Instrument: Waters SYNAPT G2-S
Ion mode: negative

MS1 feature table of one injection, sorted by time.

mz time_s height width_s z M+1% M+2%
468.272 807 4.6e2 6 - - -
828.577 807 4.5e2 4 - - -
876.494 807 4.4e2 11 - - -
480.306 807 4.3e2 11 - - -
778.562 807 3.3e2 9 - - -
691.535 809 1.6e3 7 - - -
857.674 809 1.2e3 7 1 39 -
690.578 809 1.2e3 4 - - -
832.508 809 1.2e3 10 - - -
648.459 809 1.2e3 18 1 52 -
554.309 809 9.7e2 5 - - -
700.605 809 9.2e2 4 - - -
864.519 809 8.9e2 8 - - -
901.500 809 7.5e2 3 - - -
538.314 809 7.1e2 6 - - -
797.650 809 6.2e2 5 1 75 -
869.548 809 6.0e2 8 - - -
528.308 809 5.8e2 11 - - -
790.595 809 5.7e2 6 - - -
830.586 809 5.4e2 4 - - -
177.903 809 5.1e2 8 - - -
637.273 809 5.1e2 9 - - -
855.657 809 5.0e2 9 - - -
821.518 809 4.9e2 5 - - -
536.252 809 4.8e2 5 - - -
900.497 809 4.6e2 10 - - -
899.530 809 4.4e2 5 - - -
744.626 809 3.8e2 7 - - -
368.797 809 3.4e2 9 - - -
614.533 810 1.4e3 3 - - -
862.660 810 1.4e3 5 1 60 -
856.507 810 1.4e3 9 - - -
788.623 810 1.3e3 5 1 28 -
568.530 810 1.3e3 5 1 36 -
876.675 810 1.0e3 7 - - -
846.673 810 1.0e3 6 - - -
918.719 810 1.0e3 8 - - -
728.639 810 9.4e2 6 - - -
800.661 810 8.9e2 5 - - -
845.684 810 8.6e2 4 - - -
803.625 810 8.2e2 6 - - -
842.670 810 8.2e2 4 - - -
730.461 810 8.0e2 4 - - -
726.623 810 6.6e2 8 - - -
520.266 810 5.5e2 8 - - -
342.301 810 5.0e2 4 - - -
888.678 810 4.2e2 4 - - -
594.242 810 4.0e2 10 - - -
806.587 810 3.7e2 7 - - -
332.844 810 3.5e2 12 - - -
435.345 810 2.9e2 9 - - -
808.507 811 1.1e3 12 - - -
288.619 811 1.0e3 11 - - -
859.687 811 8.8e2 10 1 67 -
652.586 811 7.8e2 11 1 58 -
1089.509 811 7.7e2 6 1 63 -
1021.521 811 7.6e2 7 - - -
682.316 811 5.2e2 5 - - -
150.915 811 4.3e2 8 - - -
294.279 811 4.2e2 7 - - -
668.617 811 4.1e2 4 - - -
372.312 811 3.1e2 5 - - -
298.116 811 3.0e2 11 - - -
799.665 812 6.0e2 9 - - -
924.496 812 5.5e2 5 - - -
666.603 812 4.2e2 7 - - -
272.889 812 4.0e2 13 - - -
701.610 812 3.8e2 7 - - -
698.592 812 3.5e2 11 - - -
858.698 812 3.0e2 6 - - -
846.664 813 6.1e2 7 - - -
268.868 813 5.5e2 10 - - -
200.881 813 5.4e2 9 - - -
927.517 813 4.3e2 8 - - -
614.268 813 3.8e2 10 - - -
992.486 813 3.3e2 8 1 71 -
240.910 813 3.1e2 9 - - -
652.592 814 4.2e2 13 - - -
496.271 814 3.7e2 5 - - -
343.873 814 3.5e2 10 - - -
264.856 814 3.0e2 11 - - -
745.557 814 2.9e2 8 - - -
166.911 814 2.7e2 9 - - -
157.012 815 3.9e2 24 - - -
336.854 815 3.3e2 8 - - -
360.974 815 3.2e2 6 - - -
184.916 815 2.8e2 9 - - -
295.609 816 1.0e3 12 2 39 -
831.674 816 3.1e2 6 - - -
224.938 816 3.0e2 6 - - -
138.910 816 2.7e2 9 - - -
172.886 816 2.2e2 8 - - -
292.986 817 3.2e2 10 - - -
89.025 817 2.7e2 9 - - -
148.900 817 2.2e2 5 - - -
404.843 818 3.2e2 10 - - -
102.972 818 2.3e2 5 - - -
616.221 819 1.3e3 14 - - -
478.847 819 1.0e3 15 - - -
330.878 819 3.7e2 10 - - -
